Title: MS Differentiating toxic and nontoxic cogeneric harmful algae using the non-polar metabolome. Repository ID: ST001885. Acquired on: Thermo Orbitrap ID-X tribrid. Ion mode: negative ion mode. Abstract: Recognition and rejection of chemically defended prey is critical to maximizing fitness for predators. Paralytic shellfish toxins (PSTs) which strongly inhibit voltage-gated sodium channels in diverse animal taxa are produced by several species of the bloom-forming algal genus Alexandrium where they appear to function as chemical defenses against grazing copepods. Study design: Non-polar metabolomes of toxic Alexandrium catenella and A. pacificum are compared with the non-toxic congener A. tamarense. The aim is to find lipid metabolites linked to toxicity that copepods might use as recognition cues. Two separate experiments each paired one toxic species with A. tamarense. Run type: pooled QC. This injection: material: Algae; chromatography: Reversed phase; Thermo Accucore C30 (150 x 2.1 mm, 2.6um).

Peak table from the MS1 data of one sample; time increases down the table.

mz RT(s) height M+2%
871.558 237 2.0e5 -
469.402 237 1.5e5 -
883.519 238 8.5e5 18
1632.072 238 7.2e5 64
915.457 238 2.1e5 -
1123.665 238 1.9e5 -
929.525 238 1.7e5 -
977.601 238 2.8e5 -
745.541 238 2.4e5 -
1780.144 238 1.8e5 67
1077.599 238 1.4e5 -
996.658 239 3.9e5 -
1040.902 239 3.2e5 -
876.576 239 2.5e5 -
597.452 239 2.1e5 -
850.560 239 2.1e5 -
1567.092 239 1.8e5 -
849.517 239 1.3e5 -
1239.971 239 4.7e5 35
883.848 239 2.9e5 -
715.500 239 2.9e5 -
772.513 239 2.4e5 -
584.417 239 2.1e5 -
771.518 239 1.9e5 -
697.526 239 1.7e5 -
651.484 239 1.7e5 -
864.546 239 1.3e5 -
481.013 239 1.3e5 -
501.396 240 6.2e5 -
712.492 240 3.1e5 -
383.353 240 2.4e5 -
1066.917 240 2.3e5 -
565.520 240 2.3e5 -
1250.290 240 2.0e5 56
786.529 240 2.0e5 -
705.531 240 1.6e5 -
358.994 240 1.4e5 -
909.580 240 6.8e5 19
717.495 240 6.8e5 -
725.481 240 3.6e5 -
911.482 240 2.9e5 -
790.561 240 2.2e5 -
537.426 240 2.0e5 -
486.428 240 1.9e5 -
985.519 240 1.9e5 -
623.537 240 1.7e5 -
693.604 240 1.7e5 -
1249.290 240 1.6e5 -
784.574 240 1.5e5 -
949.570 241 4.6e5 27
1173.714 241 3.4e5 31
835.569 241 3.2e5 -
699.465 241 2.7e5 -
648.453 241 2.7e5 -
1054.917 241 2.6e5 -
655.515 241 1.9e5 -
850.569 241 1.4e5 -
159.975 241 1.3e5 -
1001.565 241 1.3e5 -
387.097 242 6.2e5 -
1093.241 242 2.9e5 65
971.555 242 2.6e5 44
700.492 242 1.7e5 -
240.060 242 2.5e5 -
166.040 242 1.8e5 -
850.536 242 1.7e5 -
705.542 242 1.5e5 -
297.047 242 1.4e5 -
223.029 243 7.9e5 -
314.078 243 5.0e5 -
1080.933 243 5.0e5 -
1041.545 243 4.1e5 -
1015.226 243 4.1e5 83
889.578 243 3.2e5 -
1139.231 243 2.9e5 84
1042.243 243 2.0e5 -
969.524 243 1.6e5 -
993.597 243 1.5e5 -
167.037 243 1.5e5 -
816.576 243 3.4e5 -
1003.583 243 1.4e5 -
876.551 244 2.8e5 -
1616.112 244 2.3e5 69
1684.112 244 1.5e5 -
1451.015 244 1.3e5 -
798.573 245 4.6e5 -
1593.111 245 2.9e5 -
1610.019 245 1.8e5 -
561.419 245 1.8e5 -
797.516 245 3.3e5 -
521.459 245 3.1e5 -
796.595 245 1.6e5 -
1155.930 245 1.5e5 -
893.440 245 1.4e5 -
653.511 246 3.9e5 -
902.567 246 3.7e5 -
1042.548 246 3.5e5 -
675.484 246 2.9e5 -
847.604 246 1.8e5 -
882.559 246 1.5e5 -
551.542 246 1.4e5 -
734.505 246 1.3e5 -
195.811 247 6.8e5 -
619.567 247 6.1e5 14
495.454 247 5.2e5 -
1015.530 247 3.4e5 29
651.593 247 3.2e5 -
1594.115 247 3.0e5 -
873.537 247 2.6e5 -
638.581 247 1.8e5 -
622.586 247 1.7e5 -
929.490 247 1.6e5 -
1531.087 247 1.5e5 -
992.584 247 1.4e5 -
1381.006 247 1.3e5 -
586.484 247 4.7e5 -
714.531 247 4.3e5 -
759.518 247 3.9e5 -
1417.982 247 3.4e5 56
745.526 247 3.1e5 -
649.577 247 2.5e5 -
767.532 247 2.4e5 -
231.932 247 2.0e5 -
199.805 248 4.4e5 -
971.503 248 4.0e5 27
693.604 248 2.5e5 -
516.428 248 2.2e5 -
661.468 248 1.5e5 -
637.541 248 1.4e5 -
676.487 248 1.4e5 -
663.593 248 3.5e5 -
170.833 248 2.8e5 -
721.460 248 2.6e5 35
751.496 248 2.5e5 -
405.071 248 1.6e5 -
168.836 248 1.4e5 -
1034.525 249 6.6e5 21
1571.055 249 3.7e5 37
622.460 249 2.5e5 25
991.581 249 2.2e5 -
1060.595 249 1.3e5 -
887.518 249 2.3e5 -
1043.560 249 1.6e5 -
645.450 249 1.4e5 -
890.525 250 5.2e5 24
825.546 250 4.0e5 -
845.467 250 2.9e5 -
1600.077 250 2.5e5 50
776.532 250 1.9e5 -
702.531 250 1.8e5 -
1597.070 250 1.8e5 46
909.527 250 1.6e5 -
858.610 250 3.9e5 -
845.546 250 3.7e5 -
889.549 250 3.6e5 -
701.488 250 2.8e5 -
812.509 250 2.8e5 33
936.515 250 2.6e5 25
746.467 250 1.5e5 -
703.486 250 1.3e5 -
825.494 251 3.8e5 -
762.508 251 2.2e5 -
797.558 252 1.5e5 -
779.504 252 5.4e5 -
847.558 252 5.0e5 15
870.610 252 3.7e5 18
861.560 252 1.5e5 -
838.569 253 5.3e5 18
800.545 253 2.2e5 -
662.476 253 2.0e5 -
961.611 253 2.3e5 -
870.593 253 2.1e5 -
758.519 253 1.5e5 -
878.561 254 4.3e5 15
724.573 254 4.1e5 -
734.467 254 3.6e5 -
771.519 254 1.8e5 -
764.568 254 1.6e5 -
813.490 254 1.4e5 -
804.509 254 1.4e5 -
701.480 254 8.2e5 -
607.567 254 4.9e5 -
495.443 254 4.6e5 -
610.460 254 4.2e5 38
535.474 254 4.0e5 -
727.515 254 3.2e5 -
700.484 254 2.4e5 -
758.579 254 1.9e5 -
908.611 254 1.6e5 -
743.452 254 1.3e5 -
574.484 255 8.1e5 -
1015.529 255 3.4e5 -
945.577 255 3.2e5 -
465.432 255 2.0e5 -
779.605 255 1.6e5 -
551.533 255 1.6e5 -
593.515 255 1.4e5 -
963.586 255 1.4e5 -
527.412 255 6.1e5 -
623.537 255 5.0e5 -
674.468 255 3.8e5 -
637.577 255 3.4e5 -
621.582 255 3.3e5 -
495.454 255 2.6e5 -
969.524 255 2.1e5 -
248.961 255 1.7e5 -
711.484 255 1.5e5 -
697.460 256 6.1e5 29
1029.597 256 5.7e5 22
1369.981 256 5.6e5 44
821.467 256 4.8e5 -
917.544 256 3.0e5 -
999.534 256 2.7e5 -
651.593 256 2.4e5 -
819.484 256 2.3e5 -
810.538 256 1.5e5 -
933.518 256 1.3e5 -
1550.088 256 1.3e5 -
690.483 256 1.3e5 -
630.477 256 8.6e5 -
787.514 256 8.5e5 -
1057.576 256 4.6e5 -
911.520 256 3.8e5 -
760.513 256 3.2e5 -
714.493 256 3.0e5 -
949.620 256 2.8e5 -
789.511 256 2.2e5 -
496.446 256 1.9e5 -
1397.975 256 1.8e5 -
846.610 256 1.5e5 -
814.533 256 1.5e5 -
747.651 256 1.4e5 -
563.540 257 7.7e5 -
1287.733 257 5.3e5 42
383.353 257 3.5e5 -
600.499 257 3.4e5 -
565.556 257 2.5e5 -
922.552 257 1.6e5 -
806.543 258 6.5e5 -
633.583 258 2.4e5 -
760.483 258 2.0e5 -
1065.635 258 1.8e5 -
173.436 258 1.3e5 -
650.556 258 4.1e5 -
844.535 258 1.5e5 -
1333.001 259 2.4e5 34
1423.054 259 2.4e5 -
749.666 259 1.4e5 -
927.636 259 1.3e5 -
1272.017 259 3.5e5 -
636.476 259 2.5e5 -
1480.076 259 1.4e5 -
156.066 259 1.3e5 -
153.868 259 1.3e5 -
649.552 260 8.3e5 -
197.808 260 5.1e5 -
195.811 260 4.2e5 -
1342.025 260 3.8e5 -
845.598 260 3.4e5 -
830.592 260 3.3e5 -
199.805 260 2.3e5 -
714.508 260 5.8e5 -
823.558 260 2.8e5 -
806.484 260 2.0e5 -
299.099 261 4.2e5 -
168.836 261 2.8e5 -
702.531 261 1.8e5 -
521.470 261 1.7e5 -
890.567 261 1.4e5 -
777.589 261 1.3e5 -
1383.016 261 7.2e5 49
677.609 261 6.3e5 -
679.490 261 6.1e5 -
529.427 261 4.5e5 -
170.833 261 4.0e5 -
749.473 261 4.0e5 -
481.463 261 3.1e5 -
467.448 261 2.3e5 -
172.830 261 2.1e5 -
483.454 261 1.9e5 -
633.485 261 1.6e5 -
675.568 262 6.6e5 -
632.456 262 4.5e5 -
239.060 262 2.9e5 -
1242.938 262 2.0e5 -
721.635 262 1.7e5 -
877.512 262 1.7e5 -
664.516 262 1.3e5 -
853.562 262 1.3e5 -
1025.551 262 1.3e5 -
797.558 262 1.3e5 -
971.554 263 5.3e5 20
1498.006 263 2.7e5 69
509.459 263 2.5e5 -
313.079 263 2.4e5 -
774.495 263 2.2e5 -
835.538 263 2.1e5 -
549.490 263 2.1e5 -
703.515 263 2.1e5 -
852.584 263 1.8e5 -
1043.549 263 1.4e5 -
1241.933 263 1.4e5 -
777.662 263 1.3e5 -
981.487 263 3.8e5 -
578.479 263 3.6e5 -
611.453 263 2.8e5 -
869.500 263 2.5e5 -
1011.498 263 2.1e5 -
479.448 263 2.0e5 -
647.598 263 1.8e5 -
725.532 263 1.6e5 -
664.597 263 1.5e5 -
1497.010 263 1.4e5 -
713.492 263 1.4e5 -
955.521 263 1.3e5 -
916.583 263 1.3e5 -
740.547 264 7.7e5 16
743.532 264 6.6e5 12
705.531 264 3.6e5 -
781.547 264 2.9e5 -
821.534 264 2.0e5 -
255.233 264 1.8e5 -
677.573 264 1.6e5 -
764.511 264 1.6e5 60
341.145 264 1.4e5 -
1524.004 264 1.4e5 -
1027.566 264 3.6e5 -
1260.017 264 2.2e5 -
367.264 264 1.9e5 -
719.452 264 1.7e5 -
537.490 264 1.5e5 -
650.468 265 8.1e5 -
721.503 265 4.4e5 -
658.472 265 3.6e5 -
1099.664 265 2.5e5 -
1354.999 265 2.3e5 -
997.519 265 2.0e5 -
772.522 265 3.9e5 -
1287.036 265 3.1e5 -
1118.934 265 2.4e5 46
734.499 265 1.8e5 -
660.501 266 8.4e5 16
677.547 266 3.5e5 -
987.523 266 3.3e5 -
746.488 266 3.0e5 -
173.435 266 2.7e5 -
1028.569 266 2.4e5 -
1347.958 266 2.3e5 36
1044.564 266 2.2e5 -
607.458 266 2.0e5 -
642.490 266 2.0e5 -
755.531 266 1.9e5 -
659.505 266 1.9e5 -
770.480 266 1.8e5 -
690.514 266 1.6e5 -
910.590 266 1.3e5 -
640.515 266 8.2e5 -
1185.994 266 6.4e5 28
915.546 266 3.3e5 -
552.465 266 2.4e5 -
1437.065 266 1.7e5 -
1184.998 266 1.5e5 -
1323.308 267 2.1e5 -
689.547 267 1.8e5 -
689.511 268 2.7e5 -
1286.032 268 2.6e5 -
1043.561 268 2.2e5 -
678.551 268 1.4e5 -
1017.650 268 1.4e5 -
798.537 269 8.6e5 24
1337.026 269 7.9e5 39
841.521 269 7.6e5 -
1213.984 269 5.0e5 32
688.425 269 3.5e5 -
847.444 269 3.3e5 -
170.833 269 2.5e5 -
168.836 269 2.1e5 -
909.509 269 1.7e5 -
1548.076 269 1.7e5 -
1039.596 269 1.6e5 -
728.514 269 1.4e5 -
439.252 269 7.3e5 -
1125.680 269 4.2e5 35
485.274 269 4.0e5 -
837.529 269 3.9e5 35
1080.634 269 3.3e5 -
769.547 269 3.0e5 -
815.506 269 2.9e5 -
1008.615 269 2.7e5 -
1007.612 269 2.7e5 -
706.436 269 1.8e5 -
967.634 269 1.8e5 -
630.487 269 1.5e5 -
917.618 269 1.5e5 -
761.666 269 1.4e5 -
864.548 269 1.3e5 -
997.628 270 3.1e5 -
765.483 270 3.0e5 -
731.522 270 2.2e5 -
793.514 270 2.1e5 -
